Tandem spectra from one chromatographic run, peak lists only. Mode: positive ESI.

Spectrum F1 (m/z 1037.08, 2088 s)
Product m/z	1017.94	1007.08	1002.95	997.90	976.58	968.60	962.89	887.55	886.89	802.58	800.53	794.71	792.67	790.70	784.55	782.68	780.72	746.25	745.07	737.38	736.68
norm. int.	548	553	347	342	304	9999	433	3432	6347	953	387	1706	1966	695	1481	1382	605	546	434	748	1861

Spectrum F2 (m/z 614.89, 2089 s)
Product m/z	556.73	546.80	498.75	496.87	488.77	486.79	430.88	382.94	380.84	254.89
norm. int.	1755	7284	9999	2986	6752	1257	437	1251	1841	370

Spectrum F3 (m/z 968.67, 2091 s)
Product m/z	949.59	939.30	910.50	900.58	894.48	868.91	832.14	794.62	792.73	790.80	784.65	782.72	780.71
norm. int.	456	793	739	762	358	386	347	1711	2685	994	9999	6493	603

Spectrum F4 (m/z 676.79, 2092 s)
Product m/z	676.70	665.40	618.82	608.66	560.88	558.76	556.72	550.77	548.72	500.76	490.81	442.92	432.73
norm. int.	399	336	1747	9999	4780	5620	504	4785	2189	381	462	464	557

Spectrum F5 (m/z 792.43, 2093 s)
Product m/z	772.95	734.60	732.83	724.65	676.79	674.67	672.66	666.68	664.68	608.80	606.75	558.75	556.77	548.85
norm. int.	1034	3232	1434	9999	4384	4917	549	4487	1273	1116	652	800	428	839

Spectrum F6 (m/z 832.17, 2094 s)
Product m/z	831.83	817.14	812.77	803.13	792.60	790.97	787.80	785.82	774.67	768.14	764.87	746.47	743.79	731.42	721.15	716.47	713.40	712.70	666.70	559.58	499.44	459.51
norm. int.	5034	5141	8568	2302	3171	2013	4174	1265	1940	2946	2069	1922	1555	9999	2573	1784	3171	1701	1301	1731	2110	1858

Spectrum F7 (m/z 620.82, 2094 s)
Product m/z	620.69	584.54	575.53	562.89	562.02	560.86	552.87	504.91	502.74	501.36	500.72	494.88	492.76	473.80	386.80	384.96	374.88	257.03
norm. int.	1463	561	1094	3474	375	1243	9999	5219	8588	580	1857	7162	3840	352	962	1054	370	302

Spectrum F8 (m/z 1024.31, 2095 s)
Product m/z	995.25	994.10	984.02	962.12	956.44	947.72	946.18	942.46	938.62	931.57	910.47	908.35	896.39	883.06	877.28	846.69	797.94	792.71	790.57	782.64	780.77	778.61
norm. int.	887	548	403	406	9999	880	420	615	766	454	888	502	1322	785	1222	578	521	2013	3484	5620	3725	457

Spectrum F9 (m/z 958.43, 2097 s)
Product m/z	946.60	938.59	935.64	929.36	919.91	895.14	891.91	885.02	863.72	858.80	832.66	790.73	784.70	782.74	780.56	764.75	742.08	724.82	723.87	583.41	582.74	375.56
norm. int.	944	826	1079	997	1059	1872	869	4040	1501	8642	1014	810	5478	9999	1411	3942	1467	1340	2242	1141	4538	934

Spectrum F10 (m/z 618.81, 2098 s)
Product m/z	607.30	560.81	558.66	550.72	502.70	500.72	498.81	492.78	490.79	386.76	384.83	382.93	374.81
norm. int.	319	1504	633	9999	4431	6186	1175	5673	3103	382	1052	837	432

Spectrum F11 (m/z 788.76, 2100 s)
Product m/z	769.73	730.64	728.82	720.67	673.59	672.67	670.71	668.88	662.80	660.54	614.83	612.77	604.74	602.74	556.83	554.74	552.69	546.70	488.69	441.08	349.51
norm. int.	632	5707	2093	9999	370	8666	5180	638	5048	773	452	323	875	597	735	1625	1031	841	550	515	302

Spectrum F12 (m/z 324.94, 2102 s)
Product m/z	256.87	208.96	206.81	198.81
norm. int.	9374	9999	9501	919

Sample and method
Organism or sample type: Actaea racemosa
Instrument: LTQ XL
Material: seed extract
Study: Analysis of botanicals and botanical supplements by LC-MS/MS-based molecular networking: approaches for annotating plant metabolites and authentication
MassIVE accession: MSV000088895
